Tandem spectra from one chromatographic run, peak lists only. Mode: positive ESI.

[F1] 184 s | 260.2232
mz,intensity
260.227,100
242.205,33
114.098,18
150.982,18
121.039,16
88.076,15
177.158,13
81.071,12
155.139,11
87.043,11

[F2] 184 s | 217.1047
mz,intensity
217.107,100
171.095,11
97.094,10
170.157,9
85.026,8
181.105,8
133.067,7
95.083,6

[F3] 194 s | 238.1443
mz,intensity
238.146,100
178.124,91
136.111,17
179.128,11
119.085,8
148.078,8
137.098,6
137.118,5
120.079,5
149.084,4
162.092,4
165.014,4
150.129,3
135.082,3
115.052,3
109.062,3
110.061,2
122.090,2
127.074,2
166.082,2
106.034,2
210.076,2

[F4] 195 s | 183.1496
mz,intensity
156.138,100
85.064,10
126.099,4

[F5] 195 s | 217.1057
mz,intensity
217.106,100
174.186,62
90.056,16
141.098,16
129.071,15
109.101,12
124.113,12
173.077,12
153.071,11
212.953,8

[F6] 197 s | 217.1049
mz,intensity
217.104,100
81.068,11
199.161,7
156.176,7
198.181,5
214.929,5

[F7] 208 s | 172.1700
mz,intensity
172.171,100
83.050,10
148.888,10
148.978,9
131.048,7
86.062,7
97.102,7
88.072,3
132.927,3

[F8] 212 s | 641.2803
mz,intensity
641.280,100
639.298,71
193.051,16
199.150,13
119.084,12
157.102,11
93.069,9
579.274,9
149.025,8
129.072,8
429.118,8
459.231,7
519.258,7
117.068,7
581.256,6
237.075,5
131.084,5
449.337,4
95.088,4
143.084,4
339.197,4
91.053,4

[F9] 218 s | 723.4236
mz,intensity
411.252,100
412.255,20
723.420,13
413.266,9
721.431,5
414.271,3
429.263,2
225.165,2
391.283,2

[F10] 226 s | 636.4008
mz,intensity
561.396,100
556.442,67
539.413,52
89.059,21
557.443,17
133.088,13
540.412,11
177.112,10
371.224,8
257.250,7
269.210,7
345.207,6
562.398,6
541.406,5
221.136,5
633.407,4
333.244,4
117.088,4
327.204,4
85.102,4
134.089,4
315.232,4

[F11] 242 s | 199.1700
mz,intensity
199.171,100
158.160,8
122.111,7
174.973,7
179.087,7
129.069,5

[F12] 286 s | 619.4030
mz,intensity
619.404,100
617.390,35
89.060,5
133.087,4
227.205,2
325.200,2
247.205,2
419.222,2
201.166,2
561.395,2
131.073,2
173.137,2
79.053,2
461.249,2
121.063,1
166.090,1
93.069,1
117.067,1
613.340,1
616.354,1
473.271,1
569.302,1

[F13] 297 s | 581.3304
mz,intensity
227.201,100
581.329,73
228.204,14
579.351,11
401.266,11
521.306,5
95.085,5
89.059,5
81.070,5
255.233,5
461.288,4
87.045,3
341.245,3
109.101,3
147.116,2
459.306,2
342.251,2
117.054,2
175.151,2
462.292,2
229.201,2

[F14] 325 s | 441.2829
mz,intensity
441.281,100
291.231,4
83.087,4
137.132,4
423.363,4
89.063,4
177.161,3
180.185,3
187.057,3
247.207,3
152.078,3
320.237,3
81.065,3
149.098,3
205.162,2
439.330,2
439.242,2
191.185,2
202.049,2
215.177,2
430.371,2
425.340,2

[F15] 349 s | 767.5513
mz,intensity
309.280,100
310.283,22
133.087,11
89.059,9
177.112,6
764.518,6
763.516,4
353.307,3

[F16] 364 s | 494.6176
mz,intensity
89.098,100
133.141,47
103.082,33
239.253,29
95.125,27
177.187,26
341.418,26
109.149,15
81.105,14
284.161,14
171.210,14
117.122,13
125.148,13
90.100,11
135.173,10
240.068,10
305.854,10
357.430,9
282.909,9
283.117,9
473.245,9
195.245,8

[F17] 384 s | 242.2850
mz,intensity
242.286,100
85.100,11
144.826,5
145.392,4

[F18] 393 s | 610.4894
mz,intensity
311.296,100
312.299,20
593.464,6
610.491,4
133.085,4
89.060,3
313.303,3

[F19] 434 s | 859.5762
mz,intensity
859.577,100
227.201,20
633.383,13
857.598,9
856.626,7
855.620,6
228.203,6
634.389,3
311.295,2
199.170,2
589.359,2
575.374,1
635.390,1
659.405,1
229.207,1
605.360,1
413.252,1
448.322,1
131.083,1
171.139,1
255.231,1
545.345,1

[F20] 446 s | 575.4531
mz,intensity
227.202,100
199.170,94
200.175,14
228.205,14
255.234,13
171.139,12
256.236,3
95.085,2

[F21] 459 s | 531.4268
mz,intensity
171.138,100
255.233,80
227.202,41
199.170,38
256.238,12
200.173,7
228.200,4
172.141,4
311.293,3
81.070,3
95.087,3
257.240,2
331.331,2

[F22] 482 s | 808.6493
mz,intensity
808.650,100
255.233,79
227.201,77
171.138,60
311.294,52
312.298,14
228.205,12
256.237,12
283.264,10
172.143,8
199.170,7
352.174,2
257.239,2
334.169,2
117.089,2
271.227,2

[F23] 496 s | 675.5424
mz,intensity
227.201,100
255.233,97
256.236,18
228.204,14

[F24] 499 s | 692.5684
mz,intensity
227.202,100
255.233,93
692.568,22
283.263,13
256.236,12
228.204,10
199.169,9
284.266,2
469.312,2

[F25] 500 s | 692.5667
mz,intensity
227.201,100
255.233,98
692.566,33
199.170,31
283.265,25
256.236,20
311.294,14
228.205,12
171.142,5
284.271,3
257.242,3
111.117,3
312.298,2
441.287,2
115.111,2
497.324,2

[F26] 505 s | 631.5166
mz,intensity
227.201,100
255.233,98
256.236,16
228.205,15

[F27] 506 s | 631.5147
mz,intensity
227.201,100
255.233,95
256.237,17
228.205,13
199.169,5
283.262,4

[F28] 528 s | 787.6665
mz,intensity
283.264,100
311.295,97
312.298,17
284.267,16
313.302,3
227.201,3
285.268,2
309.277,2

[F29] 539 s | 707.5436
mz,intensity
707.545,100
283.264,4
227.202,3
462.288,2
705.600,2
705.547,2
704.600,1
286.142,1
322.166,1
704.564,1
310.284,1
350.163,1
284.260,1
309.282,1
304.156,1
245.109,1
311.288,1
705.734,1
190.125,1
159.116,1
272.245,1
592.426,1

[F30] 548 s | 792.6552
mz,intensity
311.296,100
227.202,99
255.232,94
283.264,92
792.657,89
312.299,33
228.203,18
284.267,16
256.239,5
285.271,4
229.208,4
313.304,3
271.232,3
327.296,2
612.994,2
597.430,2
775.639,2
541.354,2
87.041,2
310.819,2
443.369,2
615.566,2

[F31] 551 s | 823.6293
mz,intensity
823.627,100
820.685,20
821.697,13
255.234,9
309.280,8
311.296,8
283.263,6
227.200,6
284.264,4
819.680,2
541.368,2
543.377,2
312.296,2
655.942,2
256.239,2
791.239,2
383.270,2
83.083,1
822.007,1
298.275,1
654.017,1
203.075,1

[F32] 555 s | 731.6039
mz,intensity
283.263,100
255.234,97
227.201,77
311.296,70
256.238,17
312.299,16
284.269,16
228.202,11
89.062,2

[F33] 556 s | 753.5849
mz,intensity
753.585,100
255.234,2
309.280,1
311.296,1
750.625,1
749.627,1
312.297,1

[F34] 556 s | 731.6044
mz,intensity
311.295,100
227.201,98
283.262,84
255.233,76
228.204,23
312.300,21
284.263,18
256.235,11
133.089,3
687.450,3
313.305,3

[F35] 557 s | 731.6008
mz,intensity
227.201,100
311.294,84
283.263,63
255.232,54
312.301,20
228.206,13
284.269,10
256.236,9
687.440,4
686.446,4
257.239,3
688.432,3
227.159,2

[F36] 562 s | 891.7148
mz,intensity
283.263,100
284.267,18
255.232,12
311.292,6
312.296,2

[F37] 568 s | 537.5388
mz,intensity
282.281,100
299.305,50
283.285,36
537.538,23
300.310,15
281.297,14
255.226,4
79.056,4
281.723,4
282.218,4
143.086,3
169.105,3
149.132,3
310.313,3
119.088,2
145.102,2
300.362,2
254.113,2
327.330,2

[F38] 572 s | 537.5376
mz,intensity
299.308,100
282.280,100
537.532,37
281.300,28
300.312,13
213.162,9
283.288,8
282.117,7
284.303,7
81.073,7
279.088,5
147.119,5
145.106,5
195.115,5
282.246,5
254.246,5
282.695,5
290.197,4
318.226,4
144.079,3
323.217,3
533.668,3

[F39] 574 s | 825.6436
mz,intensity
825.644,100
283.267,4
284.271,2
822.702,2
368.225,1
541.396,1
419.949,1
100.079,1
821.691,1
823.766,1
255.205,1
415.342,1
722.524,1
664.987,1
312.295,1
262.112,1
285.270,1
569.385,1
822.612,1
482.340,1
795.379,1
539.359,1

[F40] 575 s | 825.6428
mz,intensity
825.644,100
284.268,2
283.265,2
117.097,1
822.697,1
823.715,1
309.268,1
818.392,1
227.205,1
708.582,1
594.451,1
186.172,1
256.239,1
212.181,1
582.488,1
311.289,1
570.408,1
282.246,1
569.371,1
702.376,1
821.602,1
815.396,1

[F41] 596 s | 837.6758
mz,intensity
837.678,100
311.295,2
312.297,1
835.565,1
176.160,1
444.366,1
835.288,1
835.724,1

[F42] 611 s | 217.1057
mz,intensity
217.104,100
192.917,9
210.924,7
157.028,6
175.125,6
198.189,5
169.987,3

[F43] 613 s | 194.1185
mz,intensity
194.119,100
135.045,32
142.982,14
170.975,12
190.985,10
163.091,10
113.938,4

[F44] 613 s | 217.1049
mz,intensity
217.104,100
133.934,18
169.956,15
160.879,15
175.061,14
176.945,12
210.920,11
192.907,10
92.900,10
151.937,8
136.920,8
176.850,4

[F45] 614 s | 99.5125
mz,intensity
97.009,100
88.022,40
98.007,35
96.008,29
89.008,17
89.950,17

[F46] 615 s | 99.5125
mz,intensity
97.010,100
88.005,28
96.009,13
74.936,4
87.004,4
98.008,4
89.004,4

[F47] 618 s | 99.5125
mz,intensity
97.010,100
96.009,90
87.004,84
88.005,24
98.009,11
90.945,5
77.998,3
79.022,3

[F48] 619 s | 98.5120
mz,intensity
87.004,100
96.011,24
90.948,15
86.005,13
97.008,13
74.935,11
88.006,7

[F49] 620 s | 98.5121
mz,intensity
96.009,100
87.005,82
97.010,33
86.008,16
88.027,10
89.001,8
95.031,6
88.003,4

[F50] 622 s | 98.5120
mz,intensity
96.009,100
87.006,66
95.032,21
90.946,20
86.008,18

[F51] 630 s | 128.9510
mz,intensity
114.973,100
128.951,55

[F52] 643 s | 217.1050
mz,intensity
217.105,100
175.976,14
193.989,13
140.988,10
159.974,9
202.966,9
204.243,8
144.994,8
102.973,8
148.977,7
131.987,6
150.016,6
117.916,5
189.925,5
135.944,4

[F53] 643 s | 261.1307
mz,intensity
261.132,100
189.851,13
194.998,13
167.973,12
236.949,10
259.114,8
130.942,7

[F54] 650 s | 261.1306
mz,intensity
261.129,100
228.924,14
226.882,13
159.968,13
111.868,12
87.044,12
178.996,11
130.022,11
219.022,11
159.874,10
219.055,10
167.937,10
236.895,8
259.157,7
154.962,7
213.974,6

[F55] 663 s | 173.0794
mz,intensity
173.079,100
148.977,92
149.940,43
89.938,26
130.965,26
128.986,20
131.930,19
107.949,17
149.984,17
150.013,17
155.072,14
167.953,14
84.958,10
155.966,10
125.962,9
126.978,6
150.875,5

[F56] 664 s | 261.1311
mz,intensity
261.134,100
214.933,24
127.890,21
203.075,18
254.967,13
189.094,12
143.984,12
211.942,11
238.913,9
237.905,8
172.860,8
199.173,5
151.079,4

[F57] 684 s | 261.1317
mz,intensity
261.131,100
259.113,13
219.964,8
111.079,6

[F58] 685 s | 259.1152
mz,intensity
259.116,100
132.979,8
257.098,8
257.130,6
226.894,5
198.187,4
241.105,3

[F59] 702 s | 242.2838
mz,intensity
242.282,100
85.099,14
225.108,12
95.086,7
231.904,5

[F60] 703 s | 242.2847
mz,intensity
242.283,100
223.112,4

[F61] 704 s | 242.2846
mz,intensity
242.284,100
79.053,8

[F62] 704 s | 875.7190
mz,intensity
311.295,100
283.264,99
312.298,22
284.267,15
313.306,3

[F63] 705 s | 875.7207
mz,intensity
311.296,100
283.264,94
284.267,16
312.299,16

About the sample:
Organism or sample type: Homo sapiens
MS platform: maXis
Study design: Stool or swab samples from American Gut Project participants were compared by dietary plant diversity: people eating more than 30 types of plants per week versus fewer than 10. Untargeted LC-MS data were processed with MZmine for feature-based molecular networking.
Method: maXis QTOF LC-MS
Treatment: diet with fewer than 10 types of plants
Dataset: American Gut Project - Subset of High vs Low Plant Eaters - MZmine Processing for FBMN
